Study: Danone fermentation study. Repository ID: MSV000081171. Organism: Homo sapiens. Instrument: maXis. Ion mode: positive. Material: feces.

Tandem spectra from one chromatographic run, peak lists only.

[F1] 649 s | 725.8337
#,M/Z,Relative
1,81.0307,0.025
2,99.0799,0.025
3,117.0913,0.031
4,186.1236,0.022
5,215.1472,0.031
6,467.3069,0.026
7,563.3796,0.022
8,685.4425,0.054
9,686.4380,0.028
10,723.1594,0.025
11,723.4991,0.032
12,723.8454,0.079
13,724.1804,0.091
14,725.8321,1.000

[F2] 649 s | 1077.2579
#,M/Z,Relative
1,87.0438,0.063
2,186.1254,0.033
3,621.4227,0.048
4,737.5077,0.038
5,795.5441,0.037
6,853.5900,0.034
7,1027.6964,0.028
8,1073.2552,0.040
9,1073.7552,0.087
10,1074.2737,0.081
11,1074.7837,0.086
12,1075.2798,0.054
13,1075.7169,0.312
14,1077.2476,1.000

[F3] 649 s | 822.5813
#,M/Z,Relative
1,99.0797,0.073
2,117.0913,0.045
3,438.2910,0.072
4,439.2954,0.043
5,447.3053,0.055
6,683.5078,0.044
7,802.8863,0.048
8,819.5924,0.045
9,819.9004,0.135
10,820.2259,0.070
11,820.2653,0.055
12,820.5739,0.188
13,820.9103,0.135
14,822.5692,1.000

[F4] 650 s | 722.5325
#,M/Z,Relative
1,81.0311,0.473
2,99.0817,0.557
3,117.0899,0.572
4,247.8299,0.449
5,325.2205,1.000
6,363.9184,0.512
7,389.2486,0.578
8,438.2815,0.452
9,447.2949,0.464
10,467.3130,0.596
11,496.3373,0.506
12,563.3793,0.632
13,621.4218,0.596
14,679.4599,0.690

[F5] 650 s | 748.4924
#,M/Z,Relative
1,365.1330,0.122
2,676.5869,0.117
3,725.1501,0.141
4,725.5002,0.556
5,725.8318,1.000
6,726.1637,0.539
7,726.4820,0.253
8,726.8246,0.167
9,744.5015,0.245
10,744.8398,0.306
11,745.1904,0.208
12,745.5796,0.236
13,745.8450,0.197
14,746.6152,0.126

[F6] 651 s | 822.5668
#,M/Z,Relative
1,81.0317,0.060
2,101.0728,0.048
3,175.1322,0.054
4,737.5071,0.053
5,738.4902,0.049
6,806.5544,0.057
7,818.5804,0.095
8,819.8748,0.046
9,819.9154,0.050
10,820.2367,0.076
11,820.5889,0.216
12,820.9139,0.364
13,821.0648,0.116
14,822.5754,1.000

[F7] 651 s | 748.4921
#,M/Z,Relative
1,615.5838,0.144
2,724.8140,0.117
3,725.4984,0.538
4,725.8377,1.000
5,726.1678,0.584
6,726.4871,0.222
7,727.1847,0.154
8,744.5059,0.269
9,744.8392,0.356
10,745.1873,0.219
11,745.5906,0.244
12,745.8414,0.167
13,746.6334,0.155
14,748.5025,0.240

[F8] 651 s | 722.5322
#,M/Z,Relative
1,99.0799,0.519
2,117.0928,1.000
3,186.1238,0.497
4,389.2496,0.700
5,409.2668,0.561
6,438.2891,0.832
7,447.2950,0.761
8,467.3100,0.626
9,496.3322,0.505
10,505.3362,0.795
11,563.3790,0.502
12,621.4211,0.737
13,679.4601,0.716
14,685.4371,0.497

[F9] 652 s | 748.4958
#,M/Z,Relative
1,725.5026,0.471
2,725.8345,1.000
3,726.1744,0.443
4,726.5032,0.480
5,744.4985,0.157
6,744.6293,0.087
7,744.8441,0.382
8,745.1731,0.333
9,745.5031,0.095
10,745.6029,0.223
11,745.8455,0.146
12,746.1701,0.078
13,746.6119,0.142
14,746.8738,0.078

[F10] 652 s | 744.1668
#,M/Z,Relative
1,87.0447,0.184
2,145.0859,0.139
3,365.1384,0.199
4,672.5809,0.303
5,673.5617,0.161
6,725.5082,0.662
7,725.8310,0.603
8,726.1659,0.543
9,726.8602,0.179
10,741.1816,0.159
11,741.5922,0.213
12,741.9888,0.265
13,742.5179,0.528
14,744.1652,1.000

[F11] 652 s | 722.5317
#,M/Z,Relative
1,81.0314,0.560
2,99.0829,0.501
3,117.0929,1.000
4,175.1347,0.575
5,325.2215,0.660
6,389.2516,0.612
7,409.2692,0.459
8,447.2984,0.969
9,467.3078,0.407
10,505.3354,0.553
11,525.3541,0.582
12,563.3743,0.414
13,621.4169,0.558
14,679.4707,0.565

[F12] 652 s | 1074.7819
#,M/Z,Relative
1,81.0293,0.197
2,117.0884,0.644
3,233.1759,0.308
4,244.1698,0.255
5,563.3806,0.197
6,621.4289,0.380
7,738.4934,0.346
8,795.5643,0.346
9,853.5891,0.495
10,911.6397,0.476
11,912.6318,0.255
12,969.6741,0.274
13,1027.7039,0.308
14,1074.7811,1.000
